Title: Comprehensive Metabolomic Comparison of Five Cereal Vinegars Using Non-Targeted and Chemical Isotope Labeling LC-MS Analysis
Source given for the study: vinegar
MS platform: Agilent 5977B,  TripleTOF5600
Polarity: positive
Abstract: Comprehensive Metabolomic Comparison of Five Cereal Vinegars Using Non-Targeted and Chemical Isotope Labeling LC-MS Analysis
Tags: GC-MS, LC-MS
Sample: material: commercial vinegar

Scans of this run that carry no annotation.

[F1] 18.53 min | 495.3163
67.057(9.3%) 95.088(8.3%)
97.065(4.2%) 99.082(5.6%)
109.104(8.9%) 113.097(4.5%)
121.098(9.3%) 123.115(6.3%)
149.136(6.9%) 167.142(11.0%)
261.214(27.2%) 269.125(11.6%)
279.232(100.0%) 297.236(17.1%)
297.248(30.4%) 315.243(7.5%)
423.259(5.8%) 423.273(13.1%)
423.291(8.7%) 495.319(22.0%)

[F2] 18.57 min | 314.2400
103.056(14.2%) 120.081(100.0%)
166.087(13.1%) 268.137(10.6%)
281.038(4.1%)

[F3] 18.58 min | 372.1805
72.084(7.8%) 73.048(34.5%)
74.049(19.2%) 86.098(4.7%)
121.027(6.7%) 129.051(4.6%)
149.051(5.0%) 171.146(4.7%)
179.958(10.9%) 193.975(7.8%)
199.136(20.8%) 207.031(10.2%)
208.037(4.4%) 222.920(7.6%)
223.934(17.5%) 224.042(6.1%)
224.920(6.1%) 229.038(7.7%)
234.146(12.4%) 248.985(12.8%)
249.990(12.1%) 250.963(30.5%)
251.973(63.4%) 265.021(6.6%)
266.010(5.0%) 266.025(14.9%)
266.999(60.3%) 267.998(100.0%)
281.058(6.8%) 282.048(17.1%)
282.070(5.1%) 318.170(7.3%)
354.213(7.7%) 356.052(9.6%)
356.071(58.3%) 372.177(39.2%)

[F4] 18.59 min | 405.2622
84.044(7.0%) 93.073(14.8%)
123.084(8.5%) 137.064(17.9%)
145.065(18.5%) 146.075(18.5%)
149.061(42.1%) 154.056(19.0%)
167.069(49.1%) 177.052(45.9%)
181.088(51.6%) 195.065(10.7%)
209.079(22.2%) 210.080(100.0%)
218.144(45.3%) 341.160(42.5%)

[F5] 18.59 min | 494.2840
155.030(4.7%) 216.118(27.6%)
268.115(12.3%) 305.136(13.1%)
381.210(14.6%) 434.173(23.4%)
494.290(100.0%)

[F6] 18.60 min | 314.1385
103.053(13.6%) 120.078(100.0%)
121.061(4.1%) 135.078(4.2%)
166.088(11.6%)

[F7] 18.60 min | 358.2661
86.100(18.3%) 87.042(23.0%)
91.057(9.4%) 95.048(4.8%)
115.037(15.8%) 137.058(51.9%)
229.044(14.9%) 235.129(30.2%)
341.086(100.0%) 341.101(45.5%)

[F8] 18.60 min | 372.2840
73.049(30.4%) 74.047(12.3%)
111.044(7.6%) 133.068(4.1%)
147.065(10.9%) 150.045(4.4%)
167.150(4.6%) 171.152(4.7%)
178.965(9.6%) 179.967(7.2%)
191.090(5.0%) 205.016(5.1%)
222.936(10.0%) 234.144(30.9%)
248.991(9.9%) 249.988(23.4%)
250.960(5.7%) 250.975(15.6%)
251.970(41.1%) 266.025(32.1%)
266.985(15.4%) 267.001(42.4%)
267.996(100.0%) 268.985(4.4%)
269.956(4.4%) 269.977(8.8%)
273.216(5.9%) 282.049(32.4%)
286.016(9.1%) 312.232(6.3%)
354.268(5.1%) 355.088(22.8%)
356.062(32.2%)

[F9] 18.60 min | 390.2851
67.056(6.3%) 69.073(4.3%)
73.045(26.5%) 123.118(4.3%)
252.975(18.5%) 268.995(86.6%)
336.248(4.7%) 344.142(43.1%)
355.068(19.5%) 357.069(100.0%)
373.088(15.0%) 373.097(24.9%)

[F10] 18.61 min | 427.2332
67.056(9.9%) 163.027(3.9%)
409.285(12.2%) 427.235(100.0%)

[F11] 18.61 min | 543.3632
70.070(18.8%) 150.091(37.5%)
167.126(10.6%) 233.160(18.7%)
441.299(34.3%) 441.326(17.2%)
453.304(26.1%) 459.303(43.8%)
459.321(43.8%) 471.309(44.3%)
471.342(88.7%) 489.320(36.1%)
489.347(27.1%) 507.346(55.2%)
525.363(93.7%) 543.368(100.0%)

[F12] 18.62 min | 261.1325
91.055(6.0%) 92.062(17.0%)
105.073(5.2%) 128.057(31.5%)
129.066(23.0%) 143.087(31.8%)
144.085(41.0%) 146.100(12.2%)
171.104(33.1%) 172.108(16.6%)
187.130(36.3%) 215.125(100.0%)

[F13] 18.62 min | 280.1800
57.071(7.8%) 65.041(8.3%)
77.038(10.5%) 93.036(6.3%)
94.030(4.2%) 94.040(4.7%)
107.046(6.7%) 121.030(14.9%)
122.029(6.6%) 128.059(7.4%)
135.043(10.7%) 149.023(85.0%)
150.027(100.0%) 154.064(9.5%)
156.081(4.1%) 174.044(4.3%)
180.080(5.8%) 182.085(10.3%)
183.043(5.9%) 195.093(16.7%)
197.109(13.6%) 201.046(7.7%)
202.047(33.2%) 207.080(12.5%)
209.098(4.7%) 221.098(4.8%)
224.116(8.1%) 236.125(10.0%)
250.132(21.4%) 250.148(9.4%)
251.142(6.9%) 280.178(79.3%)

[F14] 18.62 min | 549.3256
191.079(8.4%) 226.123(6.1%)
263.154(9.9%) 305.150(7.1%)
335.187(7.5%) 335.204(3.7%)
339.190(7.5%) 353.198(7.7%)
406.268(12.3%) 452.279(21.7%)
503.214(13.7%) 503.250(41.1%)
549.332(100.0%)

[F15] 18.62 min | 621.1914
183.148(13.4%) 263.143(100.0%)
263.153(16.0%) 264.136(32.0%)
603.298(24.2%) 603.345(96.9%)

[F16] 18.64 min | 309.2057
55.020(6.4%) 59.055(69.8%)
67.056(7.1%) 79.055(53.8%)
91.053(33.0%) 93.065(25.0%)
98.974(77.4%) 99.087(34.4%)
100.995(34.7%) 107.089(44.7%)
123.079(86.3%) 128.062(9.8%)
133.104(20.0%) 145.027(20.8%)
145.100(20.8%) 171.077(22.6%)
171.115(11.3%) 177.096(34.5%)
199.116(48.8%) 203.030(24.6%)
273.183(100.0%) 291.198(73.8%)

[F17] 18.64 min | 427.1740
116.071(5.6%) 412.159(14.1%)
427.170(100.0%)

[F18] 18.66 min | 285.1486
57.072(7.4%) 69.073(4.1%)
79.057(9.8%) 107.051(5.1%)
111.985(16.8%) 121.031(32.3%)
145.066(11.8%) 151.082(9.0%)
153.070(12.1%) 153.996(100.0%)
154.064(12.2%) 163.037(6.3%)
167.957(28.6%) 183.022(29.8%)
239.094(39.8%)

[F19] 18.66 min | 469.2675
70.067(28.7%) 84.048(5.2%)
86.096(39.7%) 116.072(18.4%)
169.137(37.1%) 213.126(100.0%)
241.116(62.0%) 321.137(20.5%)
337.162(31.4%) 354.200(96.7%)
379.272(55.6%)

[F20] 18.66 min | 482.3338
95.083(4.7%) 139.107(5.7%)
191.144(4.5%) 255.166(7.8%)
261.219(23.6%) 279.224(100.0%)
297.240(36.4%) 297.262(8.4%)
333.268(17.8%) 382.123(4.8%)
397.242(9.7%)

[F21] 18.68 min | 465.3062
55.059(5.5%) 81.070(5.0%)
91.052(5.3%) 93.069(5.3%)
123.117(9.2%) 135.118(6.4%)
137.143(4.3%) 163.147(4.7%)
209.145(8.0%) 217.083(8.2%)
219.083(8.2%) 261.231(23.9%)
278.348(6.2%) 279.230(100.0%)
297.234(47.5%) 297.242(15.9%)
465.306(51.8%)

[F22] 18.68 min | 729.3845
70.068(5.5%) 86.098(7.8%)
261.220(6.0%) 263.138(100.0%)
279.228(6.3%) 297.249(12.1%)
326.157(4.8%) 333.257(8.4%)
354.161(7.4%) 354.183(7.5%)
439.267(8.3%) 465.309(5.7%)
467.251(7.6%)

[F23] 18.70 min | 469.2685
57.074(25.8%) 70.064(100.0%)
84.043(52.2%) 86.095(89.8%)
116.073(61.3%) 121.088(37.6%)
241.116(53.0%) 244.131(35.6%)
261.033(73.5%) 354.200(64.3%)
415.259(92.8%) 451.291(24.2%)

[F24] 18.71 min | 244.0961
105.059(5.0%) 115.058(15.8%)
128.064(41.6%) 129.075(13.9%)
141.066(17.5%) 141.074(5.8%)
143.086(11.7%) 167.954(9.5%)
170.095(16.0%) 198.092(100.0%)
203.054(14.0%) 226.107(11.1%)

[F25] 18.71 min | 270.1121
51.025(31.4%) 77.041(65.1%)
105.034(100.0%) 120.082(14.8%)
140.046(18.0%) 140.053(24.0%)
150.049(4.1%) 167.057(39.3%)
167.066(13.1%) 169.072(13.2%)
182.083(27.4%) 185.075(4.6%)
252.147(10.7%) 252.163(10.7%)

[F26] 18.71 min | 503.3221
70.067(80.3%) 160.133(34.7%)
185.106(55.9%) 241.104(42.5%)
257.177(65.9%) 257.193(65.9%)
291.172(23.4%) 330.064(24.9%)
333.172(100.0%) 439.216(28.7%)

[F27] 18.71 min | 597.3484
113.098(5.4%) 151.035(10.4%)
183.138(4.6%) 217.076(5.0%)
279.228(95.8%) 297.245(100.0%)
315.261(36.0%) 333.246(7.7%)
333.272(20.0%) 436.128(10.6%)
579.239(12.2%)

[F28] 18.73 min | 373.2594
72.083(8.4%) 73.048(37.8%)
74.046(4.8%) 75.046(15.9%)
81.072(5.7%) 86.098(14.4%)
91.054(8.1%) 95.091(4.1%)
98.975(4.2%) 139.107(5.0%)
145.100(10.2%) 171.090(7.4%)
185.130(7.7%) 207.011(15.2%)
224.935(33.8%) 250.968(31.2%)
250.985(12.3%) 251.956(8.9%)
251.981(4.5%) 252.963(69.1%)
266.988(4.6%) 267.008(27.6%)
267.991(13.8%) 268.004(6.9%)
268.974(4.6%) 268.999(100.0%)
283.046(24.9%) 285.020(4.8%)
337.112(5.2%) 355.273(13.3%)
355.297(5.3%) 357.053(8.0%)
357.074(25.3%)

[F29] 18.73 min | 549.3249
86.095(2.2%) 210.078(6.8%)
239.077(3.2%) 241.091(1.6%)
290.110(3.5%) 323.139(0.9%)
323.169(15.0%) 351.171(15.1%)
369.172(7.0%) 369.199(2.0%)
387.177(2.0%) 387.193(2.0%)
436.227(8.7%) 452.269(1.1%)
505.285(4.7%) 531.332(1.2%)
549.326(100.0%)

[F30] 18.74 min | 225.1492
75.052(5.1%) 97.937(5.8%)
105.035(15.1%) 155.974(7.3%)
162.953(11.2%) 164.966(15.1%)
191.005(12.2%) 192.998(100.0%)
194.977(8.2%) 209.020(12.7%)
209.033(59.5%)

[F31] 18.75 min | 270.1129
77.039(53.3%) 105.035(89.7%)
140.047(50.9%) 150.964(9.8%)
167.057(100.0%) 185.069(10.9%)
195.048(12.6%) 224.086(32.6%)

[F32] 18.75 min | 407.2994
95.086(38.9%) 133.105(46.0%)
141.052(15.8%) 353.273(50.0%)
354.215(100.0%)

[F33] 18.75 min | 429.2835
107.090(2.1%) 109.067(2.9%)
132.084(0.8%) 151.041(0.8%)
267.070(3.4%) 319.168(1.2%)
369.215(2.6%) 393.284(2.7%)
411.194(17.4%) 429.278(100.0%)

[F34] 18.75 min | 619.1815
187.037(2.2%) 215.063(6.0%)
345.233(1.0%) 424.101(5.0%)
424.122(19.0%) 619.178(100.0%)

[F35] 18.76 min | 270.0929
51.032(10.9%) 71.952(6.4%)
77.039(42.4%) 103.053(17.4%)
105.034(57.1%) 120.080(12.5%)
140.049(62.6%) 167.059(100.0%)
182.989(7.7%) 195.061(8.0%)
224.079(28.4%) 224.100(4.3%)

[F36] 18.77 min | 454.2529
212.104(39.8%) 436.232(100.0%)

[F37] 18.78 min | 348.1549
77.041(4.3%) 81.071(17.6%)
131.045(16.7%) 147.078(5.9%)
160.989(6.2%) 227.074(22.0%)
228.071(55.2%) 238.100(15.1%)
246.097(30.6%) 274.088(32.3%)
284.121(24.7%) 292.108(100.0%)

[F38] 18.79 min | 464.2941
71.088(6.5%) 93.070(14.9%)
135.050(13.5%) 278.221(100.0%)
296.233(59.9%) 314.246(20.6%)
446.179(24.5%) 447.111(32.7%)

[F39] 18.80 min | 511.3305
71.091(11.8%) 153.100(17.3%)
171.101(36.5%) 172.101(36.6%)
192.082(38.6%) 296.219(36.0%)
296.232(72.0%) 321.171(75.0%)
321.190(100.0%) 451.183(88.9%)
470.025(60.5%)

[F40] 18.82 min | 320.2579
120.084(8.2%) 148.080(3.0%)
149.082(19.7%) 176.110(33.0%)
249.175(15.7%) 274.218(12.3%)
302.245(66.9%) 302.268(13.0%)
320.256(100.0%)
